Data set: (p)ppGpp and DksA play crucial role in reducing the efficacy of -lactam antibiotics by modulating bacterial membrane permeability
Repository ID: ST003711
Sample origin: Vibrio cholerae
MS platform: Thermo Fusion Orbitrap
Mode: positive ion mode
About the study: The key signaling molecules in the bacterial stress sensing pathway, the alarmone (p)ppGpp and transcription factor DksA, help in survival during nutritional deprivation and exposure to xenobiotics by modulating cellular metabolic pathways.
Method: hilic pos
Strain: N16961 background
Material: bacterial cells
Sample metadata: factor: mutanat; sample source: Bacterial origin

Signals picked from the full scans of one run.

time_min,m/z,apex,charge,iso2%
4.81,314.0638,1.5e4,-,-
4.81,810.9703,1.3e4,-,-
4.81,286.0782,1.0e4,-,-
4.81,135.0302,9.7e3,-,-
4.81,456.2820,8.4e3,-,-
4.81,334.0994,6.8e3,-,-
4.81,482.3352,6.5e3,-,-
4.81,681.0583,6.4e3,-,-
4.81,583.1856,6.1e3,-,-
4.81,233.1497,5.9e3,-,-
4.81,199.1693,4.8e3,-,-
4.81,502.2435,4.6e3,-,-
4.84,283.0912,3.5e4,-,-
4.84,153.0538,2.9e4,-,-
4.84,276.1079,2.0e4,-,-
4.84,297.0582,1.9e4,-,-
4.84,288.0938,1.8e4,-,-
4.84,155.9743,1.8e4,-,-
4.84,826.9443,1.8e4,1,-
4.84,850.2824,1.7e4,1,-
4.84,315.1047,1.7e4,-,-
4.84,334.1610,1.0e4,-,-
4.84,302.1500,9.1e3,-,-
4.84,598.1967,6.8e3,-,-
4.84,948.1949,6.7e3,-,-
4.84,502.2871,6.0e3,-,-
4.84,398.9883,5.6e3,-,-
4.84,195.1225,5.3e3,-,-
4.84,270.0833,5.1e3,-,-
4.84,437.9387,5.0e3,-,-
4.87,627.1286,5.8e4,1,-
4.87,244.1114,4.3e4,-,-
4.87,299.1099,1.6e4,-,-
4.87,946.1971,1.5e4,-,-
4.87,566.1829,1.2e4,-,-
4.87,963.1739,1.1e4,-,-
4.87,343.1477,9.7e3,-,-
4.87,331.0998,8.5e3,-,-
4.87,382.0670,8.0e3,-,-
4.87,281.0996,7.6e3,-,-
4.87,202.1438,7.4e3,-,-
4.87,386.1533,5.0e3,-,-
4.87,926.1940,4.8e3,-,-
4.87,289.1253,4.8e3,-,-
4.90,380.0135,4.1e4,1,-
4.90,211.0689,3.5e4,-,-
4.90,307.0843,2.8e4,-,-
4.90,812.9677,1.7e4,-,-
4.90,757.0060,1.3e4,-,-
4.90,285.3763,1.3e4,-,-
4.90,282.8309,1.2e4,-,-
4.90,130.0499,1.2e4,-,-
4.90,830.9387,1.2e4,-,-
4.90,500.0192,1.1e4,-,-
4.90,172.0604,7.9e3,-,-
4.90,215.1254,7.7e3,-,-
4.90,301.0973,7.7e3,-,-
4.90,337.0658,7.2e3,-,-
4.90,621.1416,7.0e3,-,-
4.90,814.9649,6.6e3,-,-
4.90,299.0540,6.3e3,-,-
4.90,399.9828,6.0e3,-,-
4.90,345.0402,5.6e3,-,-
4.90,245.0881,5.5e3,-,-
4.90,611.1549,5.4e3,-,-
4.90,364.0394,4.6e3,-,-
4.93,515.9933,1.9e4,-,-
4.93,247.0938,1.7e4,-,-
4.93,362.0088,1.6e4,-,-
4.93,453.9462,1.2e4,-,-
4.93,531.8731,9.5e3,-,-
4.93,888.8975,8.1e3,-,-
4.93,601.3554,7.1e3,-,-
4.93,884.9027,6.5e3,-,-
4.93,137.1325,5.1e3,-,-
4.96,435.9408,2.7e4,-,-
4.96,527.8787,2.5e4,-,-
4.96,545.8499,2.4e4,-,-
4.96,543.8527,2.3e4,-,-
4.96,184.1332,2.1e4,-,-
4.96,529.8759,2.0e4,-,-
4.96,242.2843,1.7e4,-,-
4.96,547.8472,1.4e4,-,-
4.96,469.9201,1.3e4,-,-
4.96,417.9693,1.3e4,-,-
4.96,603.8087,1.2e4,-,-
4.96,619.7825,1.1e4,-,-
4.96,507.8759,1.1e4,-,-
4.96,621.7800,1.1e4,-,-
4.96,146.1176,9.9e3,-,-
4.96,693.7150,7.5e3,-,-
4.96,419.9668,7.4e3,-,-
4.96,649.8817,6.9e3,-,-
4.96,511.9046,6.9e3,-,-
4.96,553.3690,6.9e3,-,-
4.96,617.7853,6.3e3,-,-
4.96,148.0605,5.3e3,-,-
4.99,203.1390,1.9e4,-,-
4.99,216.9276,1.4e4,-,-
4.99,471.9175,1.4e4,-,-
